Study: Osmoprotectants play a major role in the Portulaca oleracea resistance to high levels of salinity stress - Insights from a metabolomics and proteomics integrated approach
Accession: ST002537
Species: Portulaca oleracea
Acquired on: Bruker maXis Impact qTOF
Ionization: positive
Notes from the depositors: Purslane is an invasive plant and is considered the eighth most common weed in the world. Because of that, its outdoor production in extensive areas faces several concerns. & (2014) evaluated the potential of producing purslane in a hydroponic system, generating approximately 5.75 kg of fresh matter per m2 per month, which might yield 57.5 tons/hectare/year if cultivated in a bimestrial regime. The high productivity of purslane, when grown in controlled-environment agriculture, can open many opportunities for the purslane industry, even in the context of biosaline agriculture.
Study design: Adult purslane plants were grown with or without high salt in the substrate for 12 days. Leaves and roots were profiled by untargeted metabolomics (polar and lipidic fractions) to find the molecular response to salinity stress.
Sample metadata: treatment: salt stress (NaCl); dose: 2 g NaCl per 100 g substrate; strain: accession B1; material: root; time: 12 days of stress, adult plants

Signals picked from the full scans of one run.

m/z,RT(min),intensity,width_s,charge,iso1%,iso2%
205.1,15.10,2.7e4,4,1,14,-
124.1,15.15,5.1e3,5,-,-,-
282.3,15.17,3.5e3,17,-,-,-
228.2,15.28,7.0e3,4,-,-,-
722.5,15.29,3.8e3,5,1,58,-
678.5,15.31,6.5e3,6,1,45,-
683.4,15.31,3.7e3,6,1,50,-
383.3,15.32,6.0e3,14,-,-,-
262.2,15.32,3.9e3,5,-,-,-
639.4,15.33,5.5e3,5,1,49,-
327.2,15.33,3.9e3,2,-,-,-
340.3,15.33,3.1e3,14,-,-,-
634.5,15.34,9.3e3,6,1,45,-
295.2,15.34,7.9e3,4,1,22,-
315.2,15.35,1.5e4,4,1,24,13
339.3,15.35,9.8e3,17,-,-,-
595.4,15.36,5.3e3,6,-,-,-
371.3,15.36,3.5e3,4,-,-,-
611.4,15.36,3.3e3,6,-,-,-
590.4,15.37,1.1e4,5,1,37,-
327.3,15.37,5.3e3,3,1,31,-
546.4,15.38,1.1e4,6,1,58,-
551.4,15.39,6.9e3,6,1,43,-
502.4,15.39,8.9e3,5,1,32,-
464.3,15.40,4.3e3,5,-,-,-
507.3,15.40,1.0e4,6,1,34,-
419.3,15.41,1.5e4,5,1,23,-
375.3,15.41,1.3e4,5,1,26,-
227.1,15.41,4.4e3,5,-,-,-
522.6,15.41,4.2e3,57,1,49,-
463.3,15.42,1.2e4,5,-,-,-
458.3,15.42,5.4e3,6,-,-,-
397.3,15.42,3.9e3,5,-,-,-
425.2,15.45,1.3e4,4,1,21,-
441.2,15.45,3.2e3,6,-,-,-
254.2,15.47,8.3e3,5,1,24,-
550.6,15.48,3.8e3,95,-,-,-
158.2,15.48,3.4e3,70,-,-,-
270.3,15.50,5.0e3,5,-,-,-
329.2,15.62,1.8e4,4,1,27,-
345.1,15.62,3.0e3,4,-,-,-
219.1,15.63,6.3e3,4,-,-,-
637.9,15.65,3.7e3,28,-,-,-
102.1,15.67,9.3e3,29,-,-,-
309.2,15.67,3.5e3,4,-,-,-
280.3,15.69,3.3e3,9,-,-,-
102.1,15.71,9.9e3,2,-,-,-
251.0,15.72,4.7e3,4,-,-,-
606.4,15.74,4.0e3,5,1,42,-
217.1,15.75,2.9e3,97,-,-,-
600.5,15.75,2.9e3,7,-,-,-
567.3,15.75,4.0e3,4,1,49,-
556.4,15.76,4.3e3,5,1,42,-
523.3,15.77,3.9e3,5,1,52,-
561.4,15.77,3.0e3,6,-,-,-
102.1,15.78,8.9e3,2,-,-,-
512.4,15.79,5.6e3,6,1,39,-
479.2,15.79,3.4e3,5,1,37,-
385.3,15.79,1.8e4,2,-,-,-
517.4,15.79,3.7e3,6,-,-,-
468.4,15.80,6.3e3,5,1,33,-
298.2,15.80,3.1e3,6,-,-,-
473.3,15.81,7.4e3,5,1,29,-
407.3,15.81,4.3e3,5,1,34,-
364.3,15.81,3.9e3,5,-,-,-
429.3,15.81,1.3e4,5,1,29,-
357.2,15.82,5.7e3,6,-,-,-
275.3,15.82,3.8e3,6,-,-,-
385.3,15.83,2.8e4,3,1,22,4
297.2,15.83,1.7e4,5,-,-,-
363.3,15.83,1.3e4,5,-,-,-
424.4,15.83,4.7e3,5,1,27,-
151.1,15.83,2.9e3,12,-,-,-
341.3,15.83,4.3e4,5,1,22,-
319.3,15.83,1.6e4,5,1,23,-
399.3,15.85,1.1e4,6,-,-,-
102.1,15.86,1.1e4,4,-,-,-
355.3,15.87,1.1e4,8,-,-,-
658.5,15.87,3.5e3,22,-,-,-
619.4,15.89,4.3e3,19,1,40,-
663.5,15.89,3.2e3,16,-,-,-
570.5,15.90,6.4e3,16,1,42,-
575.4,15.90,5.2e3,16,-,-,-
87.0,15.90,3.4e3,56,-,-,-
124.1,15.90,1.0e4,88,-,-,-
614.5,15.90,5.6e3,25,-,-,-
531.4,15.93,6.1e3,22,-,-,-
526.4,15.95,9.2e3,28,-,-,-
421.3,15.95,3.5e3,2,-,-,-
102.1,15.96,1.0e4,4,-,-,-
487.4,15.96,9.4e3,27,1,33,-
527.4,15.96,3.1e3,17,-,-,-
482.4,15.97,8.6e3,25,-,-,-
438.4,15.98,5.2e3,23,-,-,-
421.4,15.98,3.7e3,14,1,39,-
399.3,15.99,1.6e4,22,1,24,-
547.4,15.99,3.9e3,31,-,-,-
443.3,15.99,1.4e4,26,-,-,-
377.3,15.99,7.9e3,23,1,27,-
527.4,16.00,3.1e3,3,-,-,-
102.1,16.01,9.7e3,2,-,-,-
333.3,16.01,5.4e3,12,-,-,-
355.3,16.01,1.6e4,17,1,24,-
488.4,16.01,3.2e3,4,-,-,-
575.4,16.03,3.5e3,2,-,-,-
579.9,16.04,3.2e3,17,-,-,-
273.1,16.04,7.3e3,110,-,-,-
444.3,16.04,4.5e3,25,-,-,-
559.4,16.04,3.1e3,5,-,-,-
102.1,16.05,1.1e4,3,-,-,-
102.1,16.11,1.1e4,4,-,-,-
195.1,16.13,3.6e3,12,-,-,-
102.1,16.15,1.1e4,3,-,-,-
284.3,16.19,2.9e3,51,-,-,-
256.3,16.21,7.8e3,6,-,-,-
102.1,16.22,1.2e4,3,-,-,-
338.3,16.22,4.7e3,9,-,-,-
425.3,16.27,5.3e3,5,1,29,-
283.3,16.30,4.0e3,2,-,-,-
102.1,16.32,1.2e4,5,-,-,-
283.3,16.32,7.3e3,2,-,-,-
369.3,16.32,4.7e3,5,-,-,-
311.3,16.32,3.1e3,9,-,-,-
283.3,16.35,9.5e3,4,-,-,-
247.2,16.35,3.0e3,5,-,-,-
265.3,16.36,5.0e3,6,-,-,-
282.3,16.37,5.1e4,6,-,-,-
270.3,16.41,4.1e3,6,-,-,-
371.2,16.42,3.1e3,20,-,-,-
397.3,16.43,1.1e4,14,1,28,-
393.3,16.46,9.8e3,2,-,-,-
413.3,16.49,5.0e3,11,-,-,-
696.0,16.49,3.4e3,30,-,-,-
393.3,16.49,2.0e4,2,-,-,-
457.3,16.55,2.9e3,2,-,-,-
371.3,16.60,6.2e3,6,1,23,-
393.3,16.60,3.5e4,4,1,25,-
409.3,16.60,6.9e3,10,-,-,-
457.3,16.60,4.1e3,8,1,41,-
413.3,16.63,3.2e3,13,-,-,-
102.1,16.65,1.2e4,27,-,-,-
479.2,16.69,6.1e3,11,1,34,-
495.2,16.69,5.0e3,12,-,-,-
435.3,16.70,3.3e3,10,-,-,-
305.1,16.71,1.1e4,11,1,21,-
323.1,16.71,8.9e3,9,-,-,-
393.3,16.71,6.9e3,6,-,-,-
608.9,16.84,3.7e3,24,-,-,-
523.3,16.87,3.3e3,6,-,-,-
393.3,16.87,4.2e3,2,-,-,-
606.4,16.88,3.0e3,19,-,-,-
393.3,16.92,4.2e3,7,-,-,-
101.1,16.93,1.1e4,109,-,-,-
667.0,16.94,3.8e3,15,-,-,-
457.3,16.95,4.6e3,6,-,-,-
413.3,16.96,4.6e3,9,1,28,-
369.3,16.97,7.5e3,10,1,33,-
457.4,16.97,3.4e3,3,-,-,-
667.5,17.01,3.2e3,21,-,-,-
371.2,17.01,6.8e3,16,-,-,-
147.0,17.02,2.9e3,16,-,-,-
309.1,17.02,4.4e3,105,-,-,-
122.0,17.03,2.8e4,17,-,-,-
130.2,17.03,4.0e3,11,-,-,-
102.1,17.03,1.9e4,7,-,-,-
134.0,17.03,4.3e3,18,-,-,-
325.3,17.04,1.6e4,9,1,23,-
669.4,17.04,4.3e3,6,-,-,-
261.1,17.04,3.1e3,89,-,-,-
611.4,17.05,3.9e3,4,-,-,-
669.9,17.05,3.0e3,7,-,-,-
124.0,17.06,1.2e4,7,-,-,-
159.0,17.06,7.5e3,5,-,-,-
227.0,17.06,1.5e4,5,-,-,-
91.0,17.06,1.1e4,6,-,-,-
145.0,17.06,6.4e3,16,-,-,-
362.9,17.07,3.5e3,4,-,-,-
666.9,17.07,3.5e3,2,1,36,-
81.0,17.07,2.9e3,2,-,-,-
102.1,17.08,2.6e4,4,-,-,-
446.9,17.08,3.2e3,5,-,-,-
378.9,17.08,4.3e3,6,-,-,-
130.2,17.08,3.5e3,3,-,-,-
242.9,17.10,1.8e4,8,-,-,-
406.3,17.10,6.6e3,9,1,28,-
256.3,17.10,3.4e3,10,-,-,-
174.9,17.10,3.2e3,9,-,-,-
326.9,17.11,3.2e3,8,-,-,-
124.0,17.12,1.0e4,5,-,-,-
258.9,17.13,1.5e4,6,-,-,-
462.9,17.13,3.4e3,6,-,-,-
485.3,17.13,3.0e3,10,-,-,-
274.9,17.14,1.3e4,5,-,-,-
394.9,17.14,4.6e3,7,-,-,-
325.3,17.14,3.5e3,3,-,-,-
289.0,17.14,3.4e3,10,-,-,-
478.8,17.14,3.3e3,6,-,-,-
422.3,17.15,5.7e3,7,1,35,-
190.9,17.15,5.4e3,7,-,-,-
410.8,17.15,5.0e3,5,-,-,-
